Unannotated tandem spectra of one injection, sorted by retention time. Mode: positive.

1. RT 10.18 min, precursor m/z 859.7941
590.5244 100
604.5402 81
560.4776 71
589.5198 45
559.4720 38
550.4922 36
603.5352 35
574.4921 32
842.7348 26
536.4753 24
549.4875 21
588.5097 18
535.4720 14
573.4873 13

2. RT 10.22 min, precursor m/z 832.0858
563.4922 100
575.5012 93
533.4473 71
355.0714 70
561.4767 70
577.5182 69
563.5135 69
281.0477 46
551.4865 38
549.5099 38
549.4797 36
548.4658 34
813.7402 32
559.4808 26

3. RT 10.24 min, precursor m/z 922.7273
577.5183 100
623.5034 53
905.7609 48
575.5036 46
649.5197 43
599.5043 23
601.5192 18
651.5353 17
311.2390 15
339.2889 11
625.5200 10
603.5351 10
313.2691 9
653.5495 8

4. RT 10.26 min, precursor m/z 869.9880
547.4634 100
601.5164 96
598.5936 56
603.5306 55
571.4739 48
88.1133 42
233.1902 35
615.5603 29
521.4644 28
587.5079 28
599.5007 26
603.5573 26
853.7039 22
851.7750 22

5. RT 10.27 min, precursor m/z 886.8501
587.5043 100
589.5200 61
601.5197 55
615.5367 37
575.5049 35
869.7598 28
603.5352 22
561.4885 12
563.5038 6
851.7520 5
573.4880 4
868.8461 4
339.2904 4
627.5364 4

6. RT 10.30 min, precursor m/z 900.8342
577.5111 100
576.5073 100
601.5140 75
883.7701 64
600.5076 48
575.5033 43
603.5302 41
629.5430 40
628.5386 28
605.5415 27
604.5383 24
602.5236 20
599.5038 16
578.5222 15

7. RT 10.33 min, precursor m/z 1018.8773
1018.8870 100
1001.7009 39
88.1122 13
549.4858 8
1001.7559 7
550.4978 6
958.7461 4
575.4971 3
576.5031 3
1001.6398 3
88.0789 2
577.5220 2
575.5214 2
406.2131 2

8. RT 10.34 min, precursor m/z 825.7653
825.7657 100
551.4955 23
552.4988 22
525.4775 14
579.5272 11
550.4914 11
580.5311 10
553.5107 9
526.4816 8
524.4747 7
554.5131 7
578.5232 5
523.4697 3
549.4886 2

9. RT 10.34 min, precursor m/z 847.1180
577.5189 100
547.4700 64
575.5039 41
573.4858 30
549.4865 24
603.5361 19
523.4725 8
601.5194 6
578.5221 5
829.7128 3

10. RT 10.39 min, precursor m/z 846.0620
577.5194 100
547.4662 83
563.4989 53
591.5372 33
576.5201 28
603.5217 25
575.4987 24
573.4927 24
575.5225 21
563.5273 16
549.4955 15
339.2829 12
265.2564 11
603.5586 10

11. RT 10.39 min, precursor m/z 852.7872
852.7841 100
552.4977 14
579.5211 13
578.5134 11
580.5283 11
551.4943 10
553.5019 9
581.5350 7
577.5143 6
550.4894 5
606.5444 3
607.5452 3
576.5112 2
605.5450 2

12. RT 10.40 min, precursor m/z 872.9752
603.5353 100
573.4881 62
549.4871 24
575.5034 14
601.5204 12
855.7452 10
599.5046 6
577.5190 5
339.2900 4

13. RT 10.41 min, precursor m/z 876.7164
576.5063 100
577.5093 98
605.5406 78
604.5378 74
603.5301 49
575.5032 49
579.5249 43
578.5215 43
859.7676 27
602.5231 26
550.4917 9
551.4951 9
601.5193 8
340.2927 7

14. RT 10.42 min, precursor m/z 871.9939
603.5343 100
573.4752 23
549.4919 19
601.5175 17
589.5146 17
572.5861 16
855.7343 10
602.5303 8
589.5573 7
574.4891 7
265.2613 6
184.0690 5
602.5108 5
591.5405 5

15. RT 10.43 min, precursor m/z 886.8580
577.5199 100
563.5036 94
587.5034 56
613.5219 34
869.7568 30
617.5482 25
601.5182 22
868.8455 21
615.5378 14
589.5212 13
627.5333 10
603.5377 9
565.5178 9
313.2738 8

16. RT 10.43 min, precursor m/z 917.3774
612.8851 100
613.8925 59
611.8779 10
614.8982 6

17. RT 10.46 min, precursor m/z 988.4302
988.4340 100
906.7661 61
643.5890 16
88.1117 14
643.5522 13
641.5636 12
641.5429 10
971.8073 9
689.5630 8
905.7484 8
649.4979 7
667.5585 6
665.5599 5
603.5487 4

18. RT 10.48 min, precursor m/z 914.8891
615.5344 100
603.5342 58
897.7897 26
589.5195 25
629.5501 21
632.6343 16
617.5497 14
601.5191 12
896.8793 10
650.6454 6
643.5649 6
591.5333 5
627.5340 4
575.5021 4

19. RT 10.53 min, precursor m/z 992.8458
992.8585 100
907.7737 16
975.8359 6
932.7651 4
975.7379 3
975.8086 2
932.7351 2
617.5376 2
932.7081 2
693.5538 2
116.1072 1
643.5543 1
948.7706 1
932.7934 1

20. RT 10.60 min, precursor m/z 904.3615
604.5380 100
603.5345 67
605.5415 35
886.7972 6
887.8002 5
578.5237 5
630.5547 4
265.2529 3

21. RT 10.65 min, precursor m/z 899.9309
577.5208 100
601.5247 48
576.5098 46
882.7610 33
565.5216 30
575.4998 25
600.5218 24
603.5428 21
603.5614 20
631.5687 18
882.7861 18
628.5387 17
339.2922 14
600.6049 13

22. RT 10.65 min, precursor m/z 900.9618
577.5197 100
601.5196 79
603.5348 50
627.5337 22
883.7752 20
629.5506 9
575.5046 8
339.2898 7
631.5675 7
289.2525 6
865.7678 5
313.2736 5
271.2426 4

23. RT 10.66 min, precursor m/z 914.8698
591.5355 100
615.5350 91
605.5507 42
603.5331 34
897.7903 30
627.5366 21
577.5189 16
613.5213 16
896.8808 15
641.5486 15
629.5522 14
589.5204 13
339.2899 8
617.5524 8

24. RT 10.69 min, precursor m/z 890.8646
591.5347 100
603.5350 65
577.5199 33
617.5511 31
605.5504 26
589.5203 25
873.7917 11
563.5051 10
619.5681 6
631.5668 5
565.5216 5
265.2534 4
575.5038 4
887.9675 3

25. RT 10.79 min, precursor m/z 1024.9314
1024.9259 100
88.1130 13

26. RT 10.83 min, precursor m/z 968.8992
669.5800 100
951.8347 70
631.5635 40
641.5494 37
617.5499 34
603.5300 28
655.5631 23
591.5322 18
933.8224 14
643.5626 12
645.5827 11
681.5840 10
605.5513 8
695.5933 7

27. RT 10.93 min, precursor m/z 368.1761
88.1140 100
89.1144 29
323.3099 19
243.2076 8
203.1841 7
90.1196 7
215.1851 4

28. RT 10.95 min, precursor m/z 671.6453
371.3593 100
370.3566 83
372.3585 40
369.3492 30
372.3818 9
147.1218 7
244.2124 7
161.1295 5
176.1541 4

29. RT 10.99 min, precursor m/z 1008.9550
991.8695 100
709.6128 96
685.6128 50
631.5654 43
603.5339 39
681.5813 27
657.5809 18
683.5986 16
627.5358 14
973.8553 12
629.5498 12
655.5632 11
707.5927 9
735.6251 9

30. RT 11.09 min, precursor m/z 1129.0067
1129.0095 100
575.5029 24
603.5297 18
829.7279 14
577.5146 7
857.7579 7
601.5180 6
855.7412 5
547.4719 5
549.4847 4
573.4872 4
1111.9879 3
883.7749 1
605.5413 1

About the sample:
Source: Homo sapiens
Treatment: BSA-oleic acid
Dose: 200 uM
Medium: delipidated serum DMEM
Method: positive mode QTOF
Material: cells
Genotype: LOC antisense knockdown
Time: 24 hours
Strain: HuH-7_Lok
Data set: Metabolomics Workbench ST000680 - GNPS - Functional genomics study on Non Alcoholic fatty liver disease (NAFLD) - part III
